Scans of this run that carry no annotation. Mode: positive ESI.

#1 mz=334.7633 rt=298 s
mz: 334.763 327.248 326.245 230.197 227.176 214.164 213.161 196.133 188.176 186.168 185.165 143.089 142.086 131.128 115.094 114.090 100.074
I(rel): 12 8 40 17 2 6 47 2 3 4 39 7 84 5 6 100 5

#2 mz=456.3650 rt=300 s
mz: 456.366 344.284 343.280 335.766 335.264 334.763 327.249 326.245 251.140 230.199 214.164 213.161 185.165 150.055 143.088 142.086 131.048 128.072 120.079 115.095 114.090 110.069
I(rel): 77 22 100 6 47 94 7 36 4 13 7 36 24 13 6 76 5 7 6 6 85 4

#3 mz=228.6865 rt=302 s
mz: 227.154 216.140 187.086 181.096 174.996 169.101 169.076 165.000 145.928 134.095 130.065 121.027 120.080 119.087 114.101 114.090 111.006 105.935 105.069 105.033 101.937 97.967
I(rel): 28 21 15 32 18 13 13 17 19 13 15 100 23 13 25 13 17 13 24 15 18 15

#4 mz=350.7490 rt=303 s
mz: 350.749 344.281 343.282 327.246 326.245 326.207 262.168 245.135 230.197 217.136 213.161 185.165 174.059 169.134 142.086 134.026 120.080 118.068 115.094 114.090 100.111 100.074
I(rel): 13 8 38 7 32 7 10 13 11 10 36 42 10 7 91 23 23 38 8 100 8 7

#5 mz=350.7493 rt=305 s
mz: 350.750 344.284 343.282 327.248 326.246 245.132 230.198 218.139 217.137 213.161 185.165 174.059 169.133 143.088 142.086 134.026 131.128 119.071 118.068 115.094 114.091 100.111
I(rel): 24 13 87 4 17 26 19 4 38 26 24 6 4 6 69 6 5 9 100 5 89 6

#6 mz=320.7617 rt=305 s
mz: 320.761 318.665 318.164 315.275 279.135 259.060 227.174 213.160 202.192 196.133 188.175 185.165 160.044 156.101 151.038 150.130 142.085 128.107 120.080 115.093 114.090 100.110
I(rel): 10 11 63 7 9 16 17 51 17 8 15 25 8 10 7 7 98 15 9 13 100 52

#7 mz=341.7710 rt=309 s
mz: 341.771 340.260 340.179 326.251 231.200 230.197 228.179 227.176 213.165 200.184 199.181 196.134 188.176 185.165 156.101 143.089 142.086 131.128 128.106 115.094 114.090 100.111
I(rel): 16 36 2 10 2 17 4 32 9 4 29 2 2 12 7 7 82 5 8 7 100 12

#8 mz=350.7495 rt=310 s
mz: 350.749 349.179 344.285 343.281 326.246 245.131 233.062 230.198 218.140 217.138 213.161 185.165 174.045 173.042 142.086 141.068 134.026 120.063 119.070 118.068 114.090 100.111
I(rel): 13 3 8 47 9 8 3 9 5 31 16 7 6 53 27 5 10 3 5 100 27 6

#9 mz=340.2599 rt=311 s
mz: 340.261 326.253 230.197 227.175 213.164 199.180 185.165 156.101 143.089 142.086 131.128 128.106 115.094 114.090 101.114 100.111
I(rel): 6 3 8 7 5 6 6 7 3 41 3 18 6 100 2 29

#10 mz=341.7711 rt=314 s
mz: 341.770 340.260 326.248 230.198 227.176 214.164 213.161 199.180 186.168 185.165 156.101 143.089 142.086 131.128 128.106 115.094 114.090 101.114 100.111 100.075
I(rel): 14 24 8 11 16 2 20 9 2 19 11 4 48 3 17 3 57 7 100 3

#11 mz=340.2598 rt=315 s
mz: 340.262 326.250 230.198 227.176 213.162 199.181 185.165 156.102 143.089 142.086 131.128 129.109 128.106 115.094 114.090 101.114 100.111 100.074
I(rel): 4 3 7 8 10 4 10 8 3 39 4 2 24 6 100 6 86 3

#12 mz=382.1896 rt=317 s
mz: 382.189 380.184 379.743 379.680 379.243 379.181 357.302 293.196 286.207 274.139 201.054 188.071 165.997 159.113 143.069 142.085 134.027 133.085 129.054 128.071 110.071 98.023
I(rel): 100 3 4 7 7 9 2 3 5 2 4 3 2 2 2 4 17 3 3 3 3 2

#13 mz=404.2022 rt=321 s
mz: 404.202 402.195 401.695 401.194 393.209 385.244 331.174 274.138 257.119 230.114 220.082 201.053 190.053 150.058 147.079 146.059 144.076 134.027 133.085 120.080 111.043 99.042
I(rel): 100 1 3 5 1 1 1 1 1 1 1 1 1 1 1 1 1 1 3 1 1 2

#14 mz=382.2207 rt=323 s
mz: 379.248 343.284 326.245 221.138 213.161 201.055 197.111 188.104 185.165 177.112 166.091 155.070 144.077 142.086 133.085 131.069 129.055 122.064 114.092 111.043 100.050 99.042
I(rel): 10 10 7 12 14 15 13 13 18 32 30 17 49 13 100 10 11 38 12 23 17 23

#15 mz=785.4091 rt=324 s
mz: 785.410 723.440 715.344 714.510 696.549 425.191 410.027 348.158 348.070 302.193 287.088 284.163 233.123 213.159 197.094 177.113 147.080 144.064 136.061 133.131 133.085 122.060
I(rel): 100 1 1 1 1 1 2 1 9 1 4 1 1 2 1 2 1 4 13 1 2 1

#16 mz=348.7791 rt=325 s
mz: 348.779 344.284 343.281 341.264 340.261 326.253 241.191 230.198 227.176 213.165 200.184 199.181 185.165 156.101 142.086 131.129 129.109 128.106 115.094 114.090 101.114 100.111
I(rel): 15 5 30 3 17 2 4 10 18 4 2 16 7 23 29 3 3 33 2 35 7 100

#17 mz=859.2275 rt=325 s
mz: 859.229 540.035 410.027 349.073 348.070 137.064 136.061 97.027
I(rel): 5 7 4 12 100 4 76 2

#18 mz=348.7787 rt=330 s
mz: 348.778 344.284 343.281 341.264 340.260 326.244 244.213 230.197 227.177 213.160 199.180 185.165 156.101 143.089 142.085 131.129 128.106 114.090 101.114 100.111
I(rel): 12 3 14 2 14 5 6 2 13 11 9 11 13 2 27 3 20 29 7 100

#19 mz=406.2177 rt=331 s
mz: 406.218 404.704 404.204 403.711 403.209 395.223 232.132 210.117 188.104 177.114 166.090 157.064 144.076 137.045 133.085 119.084
I(rel): 100 1 3 3 5 1 1 1 2 1 4 1 4 1 4 1

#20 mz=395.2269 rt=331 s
mz: 393.244 392.754 392.254 326.243 299.212 221.139 210.116 199.125 188.103 188.070 177.112 166.090 155.098 149.022 147.080 146.093 144.076 134.088 133.085 124.080 122.064 102.066
I(rel): 16 21 27 6 8 14 7 7 32 5 46 56 8 5 6 7 72 6 100 7 5 11

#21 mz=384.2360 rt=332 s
mz: 343.282 326.244 213.160 185.166 177.113 173.042 166.000 155.099 147.080 146.093 142.086 136.022 135.029 134.026 133.085 124.080 119.084 114.090 102.066 100.111
I(rel): 2 7 7 6 7 9 6 5 12 5 5 4 4 100 32 9 5 4 16 2

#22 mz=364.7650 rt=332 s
mz: 364.765 358.299 357.297 343.282 259.148 244.215 231.152 230.198 227.177 217.137 199.181 185.165 173.042 156.101 142.086 134.026 128.106 119.071 118.067 114.091 101.114 100.111
I(rel): 25 7 29 18 8 4 16 8 9 10 9 5 14 23 22 67 21 5 100 21 5 85

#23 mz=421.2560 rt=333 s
mz: 421.258 419.226 417.239 285.077 263.147 221.137 219.123 201.054 188.103 177.113 166.090 155.070 152.057 149.022 144.077 134.027 133.085 131.069 122.080 122.064 111.043 99.043
I(rel): 20 27 9 8 9 13 12 9 28 47 48 8 17 34 70 14 100 9 38 12 8 8

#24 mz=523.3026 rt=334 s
mz: 520.256 456.211 370.294 331.173 327.198 325.069 322.062 294.165 285.075 283.176 239.151 221.142 199.098 195.123 177.112 155.070 151.097 134.089 133.085 131.069 111.043 95.048
I(rel): 7 10 8 10 10 8 8 7 21 9 10 9 7 10 34 8 10 10 100 7 13 12

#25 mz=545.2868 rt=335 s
mz: 545.287 331.175 327.246 327.202 326.243 309.179 287.150 285.074 243.123 239.151 213.159 199.096 195.123 177.112 175.096 155.070 151.095 134.088 133.085 131.069 111.043 95.048
I(rel): 65 8 7 6 22 29 9 7 8 7 6 7 14 33 7 11 7 6 100 7 7 9

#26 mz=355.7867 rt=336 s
mz: 355.786 354.275 354.133 343.282 340.268 308.128 241.191 230.198 227.176 213.196 213.171 199.181 156.101 142.086 129.110 128.106 114.091 101.114 100.111
I(rel): 12 14 4 4 5 2 7 6 11 3 3 12 25 6 3 38 8 7 100

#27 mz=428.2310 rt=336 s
mz: 428.231 426.717 426.216 425.725 425.221 417.740 417.239 379.746 379.246 336.214 250.142 233.116 232.129 215.107 210.116 188.104 188.069 177.113 166.090 144.075 134.027 133.085
I(rel): 100 2 3 3 6 1 1 1 1 2 1 1 1 2 1 3 1 2 3 4 1 5

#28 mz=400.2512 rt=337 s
mz: 400.251 391.652 370.726 308.213 307.711 307.210 253.167 251.172 213.135 205.097 196.108 188.070 183.081 159.092 157.064 155.084 147.079 134.026 130.065 129.102 112.086 109.074
I(rel): 100 1 2 2 7 29 2 2 2 5 2 8 3 4 3 2 3 5 1 2 2 2

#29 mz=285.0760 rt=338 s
mz: 281.172 264.146 222.124 215.107 201.055 180.113 174.063 173.060 170.140 159.044 157.065 154.060 150.094 145.064 141.089 131.048 128.117 126.083 120.083 112.050 111.090 103.054
I(rel): 9 8 17 13 26 7 7 51 9 26 5 9 5 5 28 9 23 15 100 10 14 9

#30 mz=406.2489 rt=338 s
mz: 404.190 396.171 385.245 307.112 288.152 249.079 221.138 199.126 183.079 178.113 177.112 155.097 146.094 144.076 141.089 139.050 137.045 133.085 124.080 120.081 111.072 102.066
I(rel): 9 8 16 8 8 11 9 14 9 8 43 40 14 9 9 13 49 100 28 8 8 53

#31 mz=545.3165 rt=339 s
mz: 478.723 331.179 328.201 327.247 327.203 326.244 302.195 287.148 284.186 243.123 239.148 221.140 213.162 199.096 195.124 185.163 177.113 155.070 134.090 133.085 131.070 95.049
I(rel): 7 8 5 22 6 100 13 8 6 7 8 10 9 6 6 8 36 9 8 69 6 5

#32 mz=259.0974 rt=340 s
mz: 204.089 192.094 184.094 183.091 174.062 173.060 167.084 156.081 155.059 134.026 131.049 130.067 129.069 128.061 126.101 120.014 117.056 112.086 105.069 105.031 103.053 99.089
I(rel): 5 6 7 100 6 15 5 25 5 5 9 7 21 19 12 5 7 6 17 8 6 7

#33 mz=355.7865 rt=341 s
mz: 355.787 354.276 343.281 341.263 340.260 244.213 241.191 227.176 213.196 213.160 199.180 185.165 156.101 142.085 131.128 129.110 128.106 114.090 101.114 100.111
I(rel): 13 11 2 3 12 8 4 13 3 5 11 6 23 13 2 2 31 15 7 100

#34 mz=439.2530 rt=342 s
mz: 439.253 437.237 309.074 271.131 265.164 261.131 232.131 221.141 210.117 188.103 178.116 177.112 166.090 166.053 155.098 146.093 144.076 134.089 134.026 133.085 124.080 102.066
I(rel): 7 7 5 7 5 6 13 13 21 34 6 49 72 18 12 6 82 9 6 100 12 13

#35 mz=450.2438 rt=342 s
mz: 450.243 448.229 447.739 447.234 317.049 303.156 302.150 245.128 217.135 199.125 188.104 188.070 177.112 157.063 155.098 146.094 144.077 134.025 133.085 124.080 111.071 102.066
I(rel): 100 7 3 7 3 3 13 3 7 3 3 2 11 3 7 3 3 3 32 7 3 15

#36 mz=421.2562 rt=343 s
mz: 421.256 408.166 407.181 390.155 372.144 348.145 330.134 274.071 251.147 250.144 233.117 232.133 215.107 197.096 176.070 176.056 175.072 159.044 158.045 149.059 148.060 133.064
I(rel): 3 17 30 12 5 4 3 7 8 100 15 63 26 2 6 7 3 6 4 5 3 4

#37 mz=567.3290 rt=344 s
mz: 567.328 565.249 564.249 427.882 425.192 379.174 378.731 378.165 283.173 267.146 262.074 257.147 256.142 221.136 201.103 195.120 177.111 170.083 170.059 133.085 111.041 95.048
I(rel): 17 17 29 11 17 11 18 34 13 13 15 10 11 15 10 14 20 11 15 100 10 10

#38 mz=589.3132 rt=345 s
mz: 587.242 503.197 425.193 415.257 371.230 331.175 327.200 287.150 283.175 250.144 243.124 239.150 221.139 199.097 195.122 177.112 175.097 155.069 134.088 133.085 131.071 111.044
I(rel): 8 6 6 6 6 7 7 11 9 12 12 14 8 8 13 31 8 9 8 100 8 8

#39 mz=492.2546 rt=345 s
mz: 492.260 489.762 449.151 389.128 285.164 221.136 219.122 188.105 177.111 175.096 166.090 155.100 155.069 151.095 144.076 133.085 131.070 129.054 122.065 111.043 100.048 99.042
I(rel): 9 9 11 7 14 14 11 13 52 18 11 8 15 8 8 100 13 15 13 20 7 13

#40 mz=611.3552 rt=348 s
mz: 611.354 415.254 375.201 371.228 331.176 327.202 287.149 283.176 243.124 239.149 221.138 199.097 195.123 177.112 175.097 155.070 151.097 134.088 133.085 131.070 113.059 111.043
I(rel): 17 6 5 7 8 9 6 10 10 10 9 7 10 40 6 7 6 5 100 7 8 7

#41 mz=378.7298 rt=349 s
mz: 378.730 377.225 376.221 375.217 300.201 286.191 285.690 269.149 268.146 247.080 240.150 229.149 227.115 220.143 205.096 199.122 196.131 188.068 159.092 144.078 134.026 95.059
I(rel): 100 5 28 75 4 11 33 9 24 5 15 29 5 5 4 5 6 8 9 4 21 6

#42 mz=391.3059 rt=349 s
mz: 332.096 326.245 286.089 259.097 217.087 213.160 202.058 201.054 199.074 174.064 173.059 171.150 157.101 149.022 142.086 134.027 128.107 121.049 114.090 105.068 105.032 100.111
I(rel): 7 8 4 8 5 11 29 100 5 6 90 6 4 7 33 22 5 14 40 4 4 5

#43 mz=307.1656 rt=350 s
mz: 266.154 250.143 232.135 215.105 202.059 201.054 196.096 188.076 174.064 173.061 162.053 159.044 157.062 133.066 129.070 122.093 117.071 116.015 115.053 105.068 98.984 95.060
I(rel): 33 54 49 79 35 41 54 26 68 100 25 67 28 40 49 27 52 25 26 62 31 32

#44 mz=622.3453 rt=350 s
mz: 622.338 618.331 525.288 481.262 437.235 425.197 393.208 349.180 335.140 305.157 261.128 259.120 239.145 219.081 217.105 177.114 157.064 155.070 144.076 134.089 133.085 95.047
I(rel): 21 33 14 15 17 15 19 16 13 20 27 11 11 10 18 29 24 13 13 16 100 12

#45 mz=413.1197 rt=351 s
mz: 319.211 281.045 265.087 205.098 201.052 188.071 173.059 158.069 157.065 155.087 147.079 134.025 131.129 130.071 129.070 128.061 122.028 121.048 117.068 115.054 112.086 95.059
I(rel): 15 4 3 6 6 6 4 10 100 3 4 11 11 5 31 12 5 3 6 8 4 4

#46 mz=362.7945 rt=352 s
mz: 362.794 357.297 355.279 354.277 247.078 244.213 241.191 227.177 213.196 200.183 199.181 156.101 142.086 131.128 129.109 128.106 114.091 101.114 100.111
I(rel): 15 4 3 14 2 8 8 7 5 2 12 28 3 3 4 43 6 7 100

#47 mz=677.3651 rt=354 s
mz: 677.364 675.381 674.861 674.355 666.875 666.372 481.262 375.202 331.174 305.158 287.148 283.176 243.122 239.149 221.138 177.112 155.070 134.089 133.085 131.069 111.043 95.047
I(rel): 100 2 4 7 2 4 1 1 1 1 2 1 2 1 1 7 1 1 18 1 2 1

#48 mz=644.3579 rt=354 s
mz: 644.359 641.820 640.846 640.347 525.287 481.263 437.235 425.191 407.182 393.211 349.183 334.137 331.175 312.157 305.156 261.131 217.105 177.113 144.075 134.087 133.085 131.071
I(rel): 36 9 13 19 21 30 18 18 22 27 13 37 10 12 9 26 19 34 8 11 100 12

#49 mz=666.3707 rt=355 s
mz: 666.372 569.315 525.287 481.262 437.235 393.209 375.203 349.182 331.175 305.158 287.147 261.131 221.138 217.104 199.098 177.112 175.096 155.070 134.089 133.085 131.070 111.043
I(rel): 42 8 15 19 16 16 7 14 8 11 13 15 9 10 7 33 6 6 7 100 7 7

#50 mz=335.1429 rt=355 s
mz: 259.116 258.113 230.083 214.064 213.078 186.067 173.059 169.088 158.067 157.064 155.061 142.086 137.041 133.032 130.067 129.069 128.062 124.037 119.085 115.055 114.090 105.070
I(rel): 5 5 5 6 6 6 4 4 13 100 6 7 10 4 8 35 17 6 5 7 21 5

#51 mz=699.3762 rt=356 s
mz: 699.377 697.393 696.874 696.370 689.389 688.887 688.385 437.237 375.202 349.184 331.175 327.201 305.157 287.149 283.176 261.131 239.149 221.138 177.112 133.085 131.070 95.048
I(rel): 100 2 5 7 1 2 3 1 1 1 1 1 1 1 1 1 1 2 6 15 1 1

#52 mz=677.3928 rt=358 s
mz: 415.254 375.201 371.227 331.175 327.201 287.149 283.175 243.122 239.149 221.138 199.097 195.123 177.112 175.096 155.069 137.059 134.089 133.085 131.070 113.058 99.043 95.048
I(rel): 5 5 6 7 8 6 9 7 9 8 4 6 39 7 6 4 6 100 7 5 4 5

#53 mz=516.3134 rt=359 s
mz: 514.265 512.787 510.614 334.154 306.159 302.196 284.184 243.152 221.139 199.125 177.112 175.096 159.092 155.098 146.093 144.066 133.085 131.070 128.070 126.053 124.080 102.066
I(rel): 6 8 5 4 6 18 7 9 19 26 62 5 7 30 9 15 100 6 4 8 28 26

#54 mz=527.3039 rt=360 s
mz: 527.301 523.774 508.923 493.910 486.919 486.585 276.154 254.143 232.130 221.138 210.116 199.127 188.103 178.117 177.112 166.089 157.065 144.077 133.085 131.069 103.036 102.065
I(rel): 12 10 14 16 9 9 14 17 24 20 31 8 57 8 55 78 8 83 100 15 9 9

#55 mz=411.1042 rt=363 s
mz: 276.070 250.144 232.133 215.108 158.068 157.065 134.027 129.069 128.061
I(rel): 2 2 3 2 11 100 8 17 5

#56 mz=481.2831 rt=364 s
mz: 481.282 415.252 371.227 327.200 283.176 265.164 243.123 239.149 221.138 219.123 195.123 177.112 175.097 157.086 155.098 151.095 134.088 133.085 131.069 113.059 111.042 95.047
I(rel): 10 7 6 8 7 5 5 11 9 4 8 38 5 4 5 4 7 100 6 6 4 4

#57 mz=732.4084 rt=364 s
mz: 732.410 613.342 569.313 525.290 481.262 438.240 437.237 393.210 349.183 331.172 318.174 305.158 287.149 261.130 243.121 221.139 177.112 175.096 144.077 134.089 133.085 131.070
I(rel): 29 6 10 16 14 5 14 13 12 8 5 14 8 9 7 9 41 7 5 9 100 9

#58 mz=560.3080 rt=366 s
mz: 560.301 523.931 523.269 518.276 517.943 318.176 281.078 265.167 243.152 221.138 199.126 177.112 175.096 168.106 155.098 146.094 134.089 133.085 131.070 124.080 117.090 102.066
I(rel): 16 3 3 8 9 5 7 7 11 27 18 45 5 4 28 5 7 100 6 14 6 16

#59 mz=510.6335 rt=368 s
mz: 459.279 415.254 371.227 327.202 287.148 283.176 243.123 239.150 221.138 195.123 177.112 175.096 155.098 155.070 151.096 134.089 133.085 131.070 113.059 111.043 102.066 95.047
I(rel): 4 5 6 7 4 7 5 8 11 7 37 5 7 5 5 5 100 6 7 4 4 4

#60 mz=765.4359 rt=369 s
mz: 419.227 415.253 375.201 371.229 327.201 287.148 283.174 265.166 243.122 239.149 221.138 199.096 178.115 177.112 175.097 155.070 137.059 134.088 133.085 131.070 113.059 95.048
I(rel): 5 4 4 7 8 6 8 5 4 5 9 4 4 50 5 4 4 8 100 8 5 4

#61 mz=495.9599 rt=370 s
mz: 495.961 415.255 393.078 371.227 344.079 327.201 311.098 310.092 283.175 239.149 221.137 217.084 216.078 195.123 177.112 166.089 134.090 134.028 133.085 131.069 113.059 111.041
I(rel): 18 7 7 15 11 6 9 14 11 9 14 5 13 11 39 6 7 6 100 9 6 9

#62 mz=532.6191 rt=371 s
mz: 532.617 530.946 530.611 525.290 481.262 437.235 393.207 349.182 305.156 287.148 261.131 239.149 221.138 195.123 188.103 177.112 175.096 166.090 144.076 133.085 113.059 99.043
I(rel): 100 21 26 18 10 10 7 6 8 7 9 5 8 5 7 32 7 9 8 91 5 5

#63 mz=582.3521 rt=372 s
mz: 580.298 579.960 569.309 562.305 525.287 481.265 437.236 393.209 343.164 307.057 285.077 265.165 221.137 201.053 199.125 177.112 155.098 134.088 133.085 131.068 124.082 102.066
I(rel): 13 7 12 6 9 9 9 9 5 10 10 6 16 6 14 26 8 7 100 7 7 9

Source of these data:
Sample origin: Photorhabdus or Xenorhabdus
Mass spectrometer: impact
Preparation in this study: Bacterial cultures grown in two media, extracted with methanol, analysed by LC-MS/MS on a Bruker impact qTOF.
Study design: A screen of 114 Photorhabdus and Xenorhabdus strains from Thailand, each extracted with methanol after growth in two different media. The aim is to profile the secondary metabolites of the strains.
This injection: extract: methanol; material: bacterial culture extract; method: Bruker impact qTOF LC-MS/MS
Study: PhotoXeno Thai screen
Tags: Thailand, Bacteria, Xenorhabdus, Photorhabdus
